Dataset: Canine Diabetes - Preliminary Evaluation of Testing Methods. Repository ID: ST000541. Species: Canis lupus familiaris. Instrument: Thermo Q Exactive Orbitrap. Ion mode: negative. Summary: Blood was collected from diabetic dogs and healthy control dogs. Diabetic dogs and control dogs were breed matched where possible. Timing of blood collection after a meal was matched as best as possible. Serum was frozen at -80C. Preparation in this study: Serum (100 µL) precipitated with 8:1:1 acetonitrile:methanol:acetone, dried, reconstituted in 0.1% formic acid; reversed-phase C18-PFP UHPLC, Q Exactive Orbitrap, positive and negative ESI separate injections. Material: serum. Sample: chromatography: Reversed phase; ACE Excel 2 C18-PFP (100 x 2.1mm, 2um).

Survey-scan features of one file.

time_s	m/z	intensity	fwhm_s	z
91	124.007	6.2e4	3	-
91	185.057	4.7e4	4	-
91	268.953	4.4e4	33	-
91	259.816	3.7e4	5	-
91	210.044	3.6e4	3	-
92	135.012	7.6e4	3	-
92	208.917	5.3e4	18	-
93	104.954	8.8e4	62	-
94	212.020	4.2e4	5	-
94	152.978	9.6e4	61	-
94	329.063	7.4e4	5	-
94	160.062	7.2e4	7	-
94	217.083	7.0e4	4	-
94	412.060	6.2e4	4	-
94	444.057	5.7e4	4	-
94	201.038	5.1e4	6	-
94	413.044	4.5e4	5	-
94	125.035	3.8e4	2	-
94	348.072	3.7e4	3	-
94	248.960	3.5e4	16	-
95	334.089	4.3e5	4	-
95	300.084	4.1e5	5	1
95	390.079	3.9e5	5	-
95	416.062	3.6e5	5	1
95	408.089	3.1e5	5	1
95	316.079	2.8e5	5	1
95	340.076	2.7e5	5	-
95	430.071	2.6e5	5	1
95	406.147	2.0e5	3	1
95	581.161	1.9e5	4	1
95	545.185	1.9e5	3	-
95	347.073	1.7e5	5	-
95	180.973	1.7e5	32	-
95	335.084	1.4e5	5	-
95	399.034	1.4e5	5	1
95	573.180	1.2e5	3	-
95	360.069	1.1e5	5	-
95	256.094	1.0e5	5	-
95	270.074	9.8e4	4	-
95	376.053	9.2e4	5	-
95	373.100	8.5e4	4	-
95	438.044	7.5e4	5	-
95	140.046	7.1e4	4	-
95	356.050	7.0e4	5	-
95	302.100	6.8e4	3	-
95	574.161	6.7e4	3	-
95	637.196	6.6e4	3	-
95	84.009	6.4e4	33	-
95	448.052	6.2e4	5	-
95	374.084	6.1e4	4	-
95	224.972	6.1e4	3	-
95	408.063	6.0e4	5	-
95	406.074	5.8e4	4	-
95	202.072	5.7e4	5	-
95	378.079	5.1e4	4	-
95	306.050	4.5e4	5	-
95	643.153	4.3e4	3	-
95	355.045	4.3e4	5	-
95	414.046	4.1e4	4	-
95	436.084	4.0e4	3	-
95	124.052	4.0e4	5	-
95	127.999	4.0e4	5	-
95	109.040	3.9e4	5	-
95	458.067	3.7e4	5	-
95	258.073	3.7e4	4	-
95	154.974	3.6e4	9	-
95	380.094	3.4e4	4	-
96	346.056	3.2e5	5	-
96	398.052	1.0e5	5	-
96	134.865	7.9e4	12	-
96	123.056	7.2e4	5	-
96	619.147	7.0e4	2	-
96	139.051	6.0e4	5	-
96	436.052	5.4e4	5	-
96	119.035	5.1e4	9	-
96	372.014	4.8e4	5	-
96	88.901	4.4e4	12	-
96	248.077	4.4e4	3	-
96	238.049	3.9e4	4	-
96	303.083	3.6e4	4	-
97	242.078	2.4e5	4	1
97	288.084	2.3e5	4	1
97	242.943	1.3e5	22	-
97	191.020	8.7e4	6	-
97	402.115	7.5e4	3	-
97	178.977	5.8e4	24	-
97	144.078	5.4e4	3	-
97	167.046	5.2e4	4	-
97	202.083	4.3e4	4	-
97	92.084	3.8e4	9	-
97	154.919	1.1e5	28	-
97	164.836	8.8e4	8	-
97	138.031	4.2e4	9	-
97	215.115	3.7e4	4	-
97	304.914	3.7e4	14	-
98	197.007	3.8e4	4	-
98	156.916	3.4e4	12	-
98	219.992	3.3e4	3	-
99	240.875	7.3e4	12	-
99	210.972	3.7e4	4	-
